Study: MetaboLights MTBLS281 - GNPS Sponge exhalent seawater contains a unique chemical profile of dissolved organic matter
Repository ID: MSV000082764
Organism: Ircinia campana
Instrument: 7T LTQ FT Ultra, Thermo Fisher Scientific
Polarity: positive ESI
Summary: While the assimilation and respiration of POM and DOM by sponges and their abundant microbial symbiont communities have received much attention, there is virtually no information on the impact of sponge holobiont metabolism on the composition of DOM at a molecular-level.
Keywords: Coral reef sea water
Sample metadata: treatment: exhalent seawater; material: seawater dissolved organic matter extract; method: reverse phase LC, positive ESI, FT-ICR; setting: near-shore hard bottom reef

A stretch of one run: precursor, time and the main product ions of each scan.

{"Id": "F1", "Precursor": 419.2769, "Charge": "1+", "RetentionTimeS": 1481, "productMz": [154.9366,220.9883,293.0964,294.1183,307.1649,333.0320,335.1703,345.2058,357.1443,359.1888,375.3352,376.2401,381.1837,383.0510,386.7913,391.2797,401.2091,402.2879], "intensity": [14,8,100,18,9,9,9,11,9,8,15,16,9,17,15,13,77,17]}

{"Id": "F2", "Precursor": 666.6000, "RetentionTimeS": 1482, "productMz": [319.2754,324.9232,483.4078,514.9600,521.5439,534.0820,537.1657,538.3049,546.0587,564.3612,570.1788,582.6470,606.1481,625.2224,633.7402,635.8345,648.2492,649.3661], "intensity": [45,49,60,43,75,67,47,42,47,64,43,47,45,41,62,45,100,61]}

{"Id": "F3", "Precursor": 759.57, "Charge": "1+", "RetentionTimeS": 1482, "productMz": [303.1182,407.1774,419.4969,465.1643,481.1564,487.5736,603.0477,615.4673,617.5677,632.6850,679.3832,701.0718,710.1092,713.1787,715.5119,722.8111,741.3132,741.9275], "intensity": [32,44,47,57,36,70,54,33,51,39,45,45,79,33,56,35,100,47]}

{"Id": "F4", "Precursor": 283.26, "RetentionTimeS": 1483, "productMz": [109.0131,171.1176,176.9906,184.9299,199.0633,209.0072,213.2233,223.1841,225.0656,226.0268,227.2895,237.1014,240.1045,241.1134,247.1133,255.2120,265.1508,265.9169], "intensity": [4,6,5,7,5,5,6,5,6,6,7,13,8,7,18,7,100,11]}

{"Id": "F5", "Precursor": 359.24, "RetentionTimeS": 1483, "productMz": [231.0559,252.9465,278.0090,299.2677,302.1020,305.2777,313.2113,314.1739,315.1849,316.2818,317.1246,323.0697,331.1521,332.1608,340.2540,341.1141,342.1935,359.2424], "intensity": [6,4,7,5,6,6,22,7,18,6,8,6,8,10,7,61,17,100]}

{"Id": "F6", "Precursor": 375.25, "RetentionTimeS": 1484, "productMz": [138.9078,229.8887,247.2503,263.2326,291.0617,310.9796,315.1183,316.2666,329.3838,330.2475,332.0938,339.2187,343.0435,347.0753,356.2588,357.1343,358.1739,375.2541], "intensity": [10,9,12,7,8,10,11,7,8,15,17,9,8,14,20,100,41,92]}

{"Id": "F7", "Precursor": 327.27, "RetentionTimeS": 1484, "productMz": [184.8284,199.2506,225.1097,227.2872,229.2356,232.9317,239.2573,249.2533,257.1177,267.0141,281.2740,283.1916,285.0978,291.1897,295.0959,299.1723,309.1794,310.2440], "intensity": [9,4,5,7,8,7,8,6,4,7,15,8,8,5,7,9,100,14]}

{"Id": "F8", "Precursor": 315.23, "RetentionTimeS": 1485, "productMz": [131.1721,185.0244,187.2010,199.0316,203.1911,215.2464,241.0682,245.1428,255.2232,256.1242,259.2812,265.2234,270.0586,273.1496,283.1873,287.2264,297.1863,298.2447], "intensity": [15,28,15,11,16,11,100,14,29,11,29,87,15,40,77,19,91,23]}

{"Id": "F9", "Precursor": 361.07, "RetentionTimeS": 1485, "productMz": [191.1901,205.1673,206.9684,208.9734,219.2375,233.0856,234.1806,258.7550,282.1164,315.1526,316.3134,317.2472,332.2183,333.1042,342.0412,343.0729,343.9437,351.2166], "intensity": [11,60,8,7,8,100,22,8,7,12,6,9,7,14,23,53,11,7]}

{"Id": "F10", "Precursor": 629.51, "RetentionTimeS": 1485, "productMz": [239.8502,263.0759,319.3231,537.2662,543.4825,567.2480,585.1359,586.1732,588.5999,593.1057,593.9995,594.6211,597.7358,600.2574,606.9855,611.2838,611.9000,612.4249], "intensity": [12,14,13,19,48,61,52,15,12,12,14,33,18,18,22,100,12,33]}

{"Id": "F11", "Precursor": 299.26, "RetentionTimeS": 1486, "productMz": [196.1635,196.9619,199.0609,199.9124,218.2741,226.1473,228.2508,239.1279,240.0870,241.1253,253.1775,257.0316,263.2711,267.0613,271.1267,272.0041,281.0490,281.9484], "intensity": [11,5,5,5,6,4,5,6,9,6,18,12,19,13,12,5,100,8]}

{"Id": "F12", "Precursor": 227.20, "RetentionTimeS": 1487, "productMz": [120.9023,135.1539,153.1533,157.1113,158.9341,164.9149,168.0573,169.1515,171.1444,181.1031,183.1349,184.9990,191.0376,194.9748,198.7906,209.1123,210.1091,213.0691], "intensity": [5,5,10,7,41,4,9,6,6,5,8,20,20,7,8,100,7,7]}

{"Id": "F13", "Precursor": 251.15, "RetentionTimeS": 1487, "productMz": [162.9643,171.0985,176.9666,179.1069,189.1673,191.0066,192.0498,195.1835,199.0957,200.1608,205.2129,207.1708,217.1647,218.2319,222.0685,223.2106,232.0395,233.0735], "intensity": [9,8,12,14,18,42,10,12,9,21,35,9,46,27,18,13,12,100]}

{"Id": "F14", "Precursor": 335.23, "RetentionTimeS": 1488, "productMz": [109.0339,217.0167,222.8573,253.2374,275.0879,276.1814,279.0459,281.3197,289.2789,291.0197,292.1017,299.0659,303.1252,307.1448,317.0734,318.0198,320.2901], "intensity": [5,5,7,5,10,5,5,10,15,6,7,11,5,7,100,17,5]}

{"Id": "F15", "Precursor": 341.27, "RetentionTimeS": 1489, "productMz": [217.1530,235.1283,241.1587,242.1119,261.1299,277.1370,280.2983,281.1961,282.1267,285.0910,296.2752,299.0662,305.1393,312.2811,313.1252,323.2450,324.2441,326.2957], "intensity": [10,9,11,8,8,9,8,10,8,13,13,15,14,11,22,100,20,25]}

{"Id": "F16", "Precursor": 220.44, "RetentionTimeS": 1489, "productMz": [111.0358,113.9907,148.0827,149.0325,149.9766,162.1105,164.0568,165.0848,174.1496,177.0642,178.0558,188.8727,191.1977,192.1541,202.0882,203.1139,204.1121,205.2637], "intensity": [11,11,12,20,15,14,22,12,22,23,29,11,13,27,100,73,70,11]}

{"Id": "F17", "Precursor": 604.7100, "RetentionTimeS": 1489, "productMz": [239.0036,327.0104,477.2595,477.9948,491.4696,506.3757,536.2333,546.1960,560.3414,561.2949,563.0664,567.9761,569.5613,573.0656,576.6585,586.2088,586.8765,587.4606], "intensity": [18,17,75,17,40,22,17,48,31,41,17,32,24,23,26,100,49,53]}

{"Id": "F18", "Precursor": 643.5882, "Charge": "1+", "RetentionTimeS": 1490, "productMz": [241.7350,336.1682,348.9027,515.3279,526.9028,529.1581,541.5062,575.6511,580.3587,584.3494,600.4331,607.3636,608.0101,614.7797,624.7278,625.3052,625.9655,628.0021], "intensity": [22,17,13,15,15,26,13,22,26,21,18,24,16,16,66,63,100,16]}

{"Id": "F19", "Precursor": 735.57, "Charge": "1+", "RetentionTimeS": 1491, "productMz": [356.0873,435.2853,467.3423,473.0691,500.3699,587.3654,595.7332,621.4718,637.2148,650.8826,673.3859,688.9886,691.9843,699.2351,700.2340,705.1563,717.5384,718.3558], "intensity": [16,15,12,15,17,11,16,20,22,22,21,13,25,12,14,68,100,25]}

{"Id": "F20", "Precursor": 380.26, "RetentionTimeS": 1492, "productMz": [204.0746,267.0230,282.0404,284.2535,290.2428,293.8112,296.0483,316.2116,320.1253,321.1785,333.9696,336.2805,337.1494,351.1231,353.4069,362.1416,362.9044,364.1006], "intensity": [15,7,8,6,6,7,5,6,7,9,18,6,8,8,12,71,100,6]}

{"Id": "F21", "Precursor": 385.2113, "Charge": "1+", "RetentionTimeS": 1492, "productMz": [350.2466,368.1675], "intensity": [100,23]}

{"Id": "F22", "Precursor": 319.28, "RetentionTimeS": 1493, "productMz": [217.0447,219.1523,223.1927,231.1045,233.1909,241.1402,247.1036,249.2830,261.2422,273.0520,274.2702,275.2649,278.1811,283.0439,289.3193,291.1702,301.1107,302.0832], "intensity": [11,8,8,9,8,7,6,6,7,12,9,6,10,16,6,13,100,13]}

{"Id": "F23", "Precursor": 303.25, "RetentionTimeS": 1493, "productMz": [243.2049,244.1770,245.2380,257.0890,259.0446,261.2147,271.2022,276.2515,285.1774,286.1548], "intensity": [4,4,5,6,4,5,5,5,100,8]}

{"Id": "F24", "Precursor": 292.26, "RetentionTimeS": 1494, "productMz": [219.1175,246.1400,250.3058,274.1760,275.0865], "intensity": [100,5,9,24,4]}

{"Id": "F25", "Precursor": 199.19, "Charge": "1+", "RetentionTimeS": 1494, "productMz": [69.0014,71.9417,83.0770,84.0032,96.0525,107.0861,110.0335,111.0922,113.9385,139.1573,140.0618,143.0362,156.0653,157.1244,158.0298,171.0976,181.0771,182.1742], "intensity": [10,17,19,10,14,11,8,13,12,40,8,18,10,35,10,19,100,10]}

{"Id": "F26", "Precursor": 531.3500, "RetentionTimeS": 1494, "productMz": [237.1306,253.2047,331.2606,368.9868,395.1375,403.3746,427.2394,435.1303,453.4385,473.2216,484.9448,486.8380,487.5392,489.5204,495.0216,513.1104,514.1616,531.3569], "intensity": [4,4,11,4,8,6,5,4,4,10,9,5,9,11,11,20,15,100]}

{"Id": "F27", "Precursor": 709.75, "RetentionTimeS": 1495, "productMz": [391.3573,393.0481,429.3425,486.9847,517.4223,546.5372,581.4582,585.7433,615.1793,634.5065,638.2988,642.0786,651.5587,664.4340,676.8076,681.5109,691.4421,692.1619], "intensity": [79,40,32,45,30,31,76,56,59,44,81,36,29,47,31,34,100,62]}

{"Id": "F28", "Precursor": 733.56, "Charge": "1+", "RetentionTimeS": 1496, "productMz": [338.3974,344.2232,348.2261,414.2052,435.7019,457.2680,476.5119,496.4460,543.2250,586.3195,605.2711,671.1622,687.7203,689.4101,697.3224,698.2017,715.1119,716.1006], "intensity": [11,21,20,10,9,28,20,14,19,15,20,17,34,9,68,10,100,34]}

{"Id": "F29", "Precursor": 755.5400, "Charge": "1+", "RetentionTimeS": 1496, "productMz": [335.0177,367.3005,373.2373,394.7684,477.5052,505.3094,556.3647,571.6066,572.4798,603.0790,667.1152,695.4158,696.3336,699.6933,737.2853,746.9266], "intensity": [4,5,4,5,5,5,7,8,15,5,4,22,100,7,8,5]}

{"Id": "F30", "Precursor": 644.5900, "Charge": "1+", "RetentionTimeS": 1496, "productMz": [306.2610,347.1671,385.0324,457.2868,481.3264,515.8393,516.6161,518.3653,521.2792,531.4169,573.3868,598.1174,608.7580,618.4889,622.4927,626.3608,627.2228,627.8524], "intensity": [31,20,23,20,19,19,23,21,38,19,64,47,100,22,38,89,58,24]}

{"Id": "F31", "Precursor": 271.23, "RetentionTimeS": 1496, "productMz": [98.0070,174.2206,185.1205,201.0696,210.9486,212.0625,226.0824,227.1244,228.0730,229.1949,235.0515,239.0667,242.0635,243.0138,253.1748,254.0584,256.1077,257.1950], "intensity": [5,6,9,10,14,6,11,14,12,50,16,63,7,33,100,35,10,5]}

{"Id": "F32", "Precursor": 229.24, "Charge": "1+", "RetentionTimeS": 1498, "productMz": [88.0338,88.8959,102.0678,116.0024,129.9854,136.0913,144.9568,147.1205,159.1961,170.1518,185.1520,186.1614,187.0852,187.9446,201.0087,210.9679,212.1461,214.0229], "intensity": [44,9,36,29,14,7,15,9,17,12,8,8,18,14,28,100,20,15]}

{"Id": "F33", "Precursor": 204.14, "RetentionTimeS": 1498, "productMz": [125.9700,137.9651,143.9519,161.0664,162.0212,163.0861,167.9677,176.0548,185.9908,187.1080,189.1069], "intensity": [73,13,6,4,9,5,38,6,100,7,23]}

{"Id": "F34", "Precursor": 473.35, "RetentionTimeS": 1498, "productMz": [288.6988,317.2498,346.0503,359.1551,376.3767,395.2630,405.2861,413.3546,415.6817,417.2602,429.0571,430.2992,431.2224,432.2830,437.2705,455.0461,456.1521,457.0832], "intensity": [5,7,6,5,5,6,6,85,7,6,10,15,100,10,10,39,13,6]}

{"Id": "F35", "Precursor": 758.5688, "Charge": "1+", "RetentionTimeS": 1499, "productMz": [395.1395,419.9062,490.8889,496.4777,523.7820,549.4071,551.5360,564.5925,594.3956,599.3308,638.0867,675.8419,691.0763,694.3500,698.4130,704.9890,712.2227,740.2435], "intensity": [60,46,77,100,48,43,41,43,49,80,50,92,67,57,45,56,76,52]}

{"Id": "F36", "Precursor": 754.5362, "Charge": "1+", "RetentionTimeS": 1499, "productMz": [566.4418,571.4538,675.7401,695.3658,732.1134,736.7532], "intensity": [5,28,5,100,7,10]}

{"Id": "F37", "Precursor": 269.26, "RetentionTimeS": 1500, "productMz": [108.9668,160.9870,175.0462,194.0544,194.9579,213.1940,215.2386,223.0832,225.1275,227.1174,228.1272,233.0809,237.0715,241.0424,251.1811,252.1585,253.1369,254.0776], "intensity": [7,10,8,10,64,16,7,16,21,11,11,28,16,26,100,16,11,18]}

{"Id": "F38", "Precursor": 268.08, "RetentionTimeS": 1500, "productMz": [193.9487,208.0898,250.0912,251.2420], "intensity": [100,4,17,5]}

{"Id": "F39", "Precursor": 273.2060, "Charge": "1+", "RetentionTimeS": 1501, "productMz": [185.0247,199.0433,203.0732,214.0400,217.0159,227.1489,229.1408,230.1014,231.0991,232.2490,241.1341,245.0639,255.0306,256.2312,259.0326], "intensity": [12,53,4,9,13,5,6,4,12,5,100,8,30,8,16]}

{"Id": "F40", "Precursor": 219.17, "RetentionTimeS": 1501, "productMz": [82.9895,121.0643,133.1568,147.1451,149.0330,151.1062,159.1794,161.0439,163.2087,175.0177,177.0896,178.0163,189.0949,191.0286,201.0843,202.0616,203.0516,205.2028], "intensity": [6,7,6,7,11,11,6,11,11,7,15,6,13,18,53,5,100,5]}

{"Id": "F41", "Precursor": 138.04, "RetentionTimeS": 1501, "productMz": [69.0342,94.0130,95.9629,97.0590,109.8954,119.9210,120.9895], "intensity": [7,9,100,76,52,19,31]}

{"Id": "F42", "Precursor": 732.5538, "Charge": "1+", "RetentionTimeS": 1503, "productMz": [264.1511,266.1380,299.0793,338.3550,465.4514,470.9782,476.2620,494.5507,496.2520,540.7265,545.4879,577.2007,613.0065,618.2639,673.2365,688.2003,689.0518,714.6223], "intensity": [44,35,40,70,80,29,64,34,36,38,100,30,40,43,59,43,53,79]}

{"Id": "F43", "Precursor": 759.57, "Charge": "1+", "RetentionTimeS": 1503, "productMz": [377.1904,413.3297,450.9858,496.2507,527.1190,556.3993,613.3222,631.6704,640.0273,643.2287,679.0660,680.4863,697.2202,700.9264,715.8685,721.7787,740.8730,741.3832], "intensity": [51,36,24,88,51,33,23,39,24,25,37,25,100,33,23,68,64,46]}

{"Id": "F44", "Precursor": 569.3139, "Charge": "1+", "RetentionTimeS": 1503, "productMz": [215.2700,320.0763,395.0930,413.2541,434.2758,472.1530,481.1129,490.3732,523.1075,525.3320,526.3682,532.4412,533.1187,534.3679,550.2252,550.7380,551.3828,553.4350], "intensity": [22,35,22,23,24,23,38,24,52,33,38,25,80,24,41,74,100,24]}

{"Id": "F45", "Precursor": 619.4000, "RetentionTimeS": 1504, "productMz": [303.2748,331.3133,337.1542,369.0502,403.2239,463.3849,475.2434,493.2170,496.2170,510.4153,519.6300,540.1207,560.0529,575.2458,582.6511,591.3721,601.0150,601.8243], "intensity": [7,7,7,11,10,7,12,6,11,6,13,7,11,17,7,11,100,30]}

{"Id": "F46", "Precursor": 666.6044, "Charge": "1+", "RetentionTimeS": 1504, "productMz": [332.1608,334.0311,366.3147,458.9692,491.0503,504.4860,521.4176,598.8418,608.4475,620.0150,623.3773,628.5145,630.4855,631.3680,638.3192,648.5295,649.2610,666.6007], "intensity": [45,37,33,34,49,30,100,36,28,32,56,32,41,32,50,86,53,79]}

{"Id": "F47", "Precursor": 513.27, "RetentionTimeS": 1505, "productMz": [240.9651,269.3316,282.0442,289.2097,295.2017,386.4327,417.1054,434.3794,441.2151,453.2076,454.2892,469.2231,471.4883,477.2112,495.1077,495.7154,496.3783,503.9871], "intensity": [25,11,11,8,25,13,8,9,100,15,12,27,12,18,50,9,23,14]}

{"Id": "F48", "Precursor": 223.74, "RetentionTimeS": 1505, "productMz": [149.0871,150.1259,151.1362,152.1745,163.0322,164.0849,165.0531,168.0919,177.0331,178.0490,180.9246,182.0268,182.9578,195.1430,196.0154,205.0252,206.0263,207.0081], "intensity": [6,7,7,6,34,23,31,6,59,9,13,11,49,15,10,100,56,11]}

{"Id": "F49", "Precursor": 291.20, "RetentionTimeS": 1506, "productMz": [203.0815,230.9868,235.0926,245.2353,259.1623,263.2817,273.0871,274.2383], "intensity": [4,5,100,7,40,9,30,5]}

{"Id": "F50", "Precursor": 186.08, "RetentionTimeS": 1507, "productMz": [123.9761,125.9689,126.9804,130.0925,138.0487,139.9964,144.0015,150.1117,156.0292,158.1694,168.0768], "intensity": [5,27,12,5,7,11,24,6,5,10,100]}

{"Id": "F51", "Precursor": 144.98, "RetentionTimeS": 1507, "productMz": [84.9196,88.0210,98.9559,102.9855,103.8484,117.0366,127.0295], "intensity": [23,5,10,5,100,7,24]}

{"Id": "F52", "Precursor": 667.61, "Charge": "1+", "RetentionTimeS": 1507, "productMz": [271.0038,353.2248,363.0696,369.2150,405.2685,450.1076,502.1497,520.1269,551.1770,552.5744,557.3218,598.7237,603.1998,621.4325,623.6672,629.6595,649.3249,650.3130], "intensity": [20,20,30,32,28,36,42,29,26,21,22,52,26,45,27,25,100,38]}

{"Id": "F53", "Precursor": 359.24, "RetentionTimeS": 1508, "productMz": [209.2493,221.2480,231.0583,261.0486,276.0901,279.2873,295.1334,298.2985,299.2737,303.1023,313.2956,314.2626,315.1942,316.2253,323.2935,331.1928,341.1960,342.1630], "intensity": [10,9,8,8,19,11,10,16,13,8,13,8,10,16,13,9,100,48]}

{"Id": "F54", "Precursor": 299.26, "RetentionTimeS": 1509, "productMz": [189.0803,230.8799,240.1079,253.0401,256.9494,263.1780,267.0537,271.3256,281.0685,282.0855,284.1421], "intensity": [6,4,10,6,4,10,6,5,100,12,4]}

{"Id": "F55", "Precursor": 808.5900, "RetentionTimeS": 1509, "productMz": [269.0737,342.1189,431.3673,445.8599,452.7026,461.2079,480.9661,539.2537,583.3054,690.2995,691.0018,728.2791,739.0713,746.7776,761.2512,772.2069,780.4680,790.9941], "intensity": [36,21,18,21,26,8,17,43,40,18,29,35,100,16,24,11,96,62]}

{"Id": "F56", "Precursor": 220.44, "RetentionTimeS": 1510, "productMz": [136.0640,162.0091,162.9786,164.0774,173.9886,175.1552,176.1073,177.1103,178.0016,179.0125,188.0308,190.2259,191.1067,192.2308,192.9166,202.0962,203.0916,206.1730], "intensity": [14,21,10,10,20,11,14,18,36,15,8,8,14,46,13,100,88,15]}

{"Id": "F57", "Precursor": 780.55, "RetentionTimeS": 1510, "productMz": [332.2427,347.3150,432.8516,460.2943,463.2231,472.2994,517.4890,626.9493,681.7663,719.4636,721.3198,722.3636,726.3499,736.3732,745.2686,750.4721,761.9117,762.5765], "intensity": [21,19,19,21,22,20,18,17,17,27,100,40,16,63,24,29,56,95]}

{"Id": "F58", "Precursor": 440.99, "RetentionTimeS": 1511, "productMz": [181.1535,207.1388,295.1830,302.2113,311.2455,317.0825,357.9327,377.2576,378.1839,380.2509,382.1621,394.7736,396.2150,397.2493,405.4269,413.2556,422.4393,423.1887], "intensity": [7,12,8,7,7,7,8,10,11,11,7,13,10,20,13,12,53,100]}

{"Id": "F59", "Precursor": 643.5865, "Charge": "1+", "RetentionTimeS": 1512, "productMz": [332.1340,379.0638,438.2287,453.2909,481.4308,488.3760,507.5140,553.4916,583.1668,584.8925,596.9407,599.5028,600.2985,602.2750,606.4326,606.9716,625.5689,626.3101], "intensity": [26,32,33,28,48,37,31,39,31,35,73,86,40,47,30,30,100,80]}

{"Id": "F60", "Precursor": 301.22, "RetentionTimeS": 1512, "productMz": [119.1397,187.2009,199.0195,201.1493,215.2234,221.1086,227.2000,231.1741,237.1431,241.2355,255.1447,256.2683,257.1554,258.2099,265.2696,273.2485,283.2067,284.0969], "intensity": [8,6,14,12,8,8,7,8,18,25,30,8,9,8,30,7,100,12]}
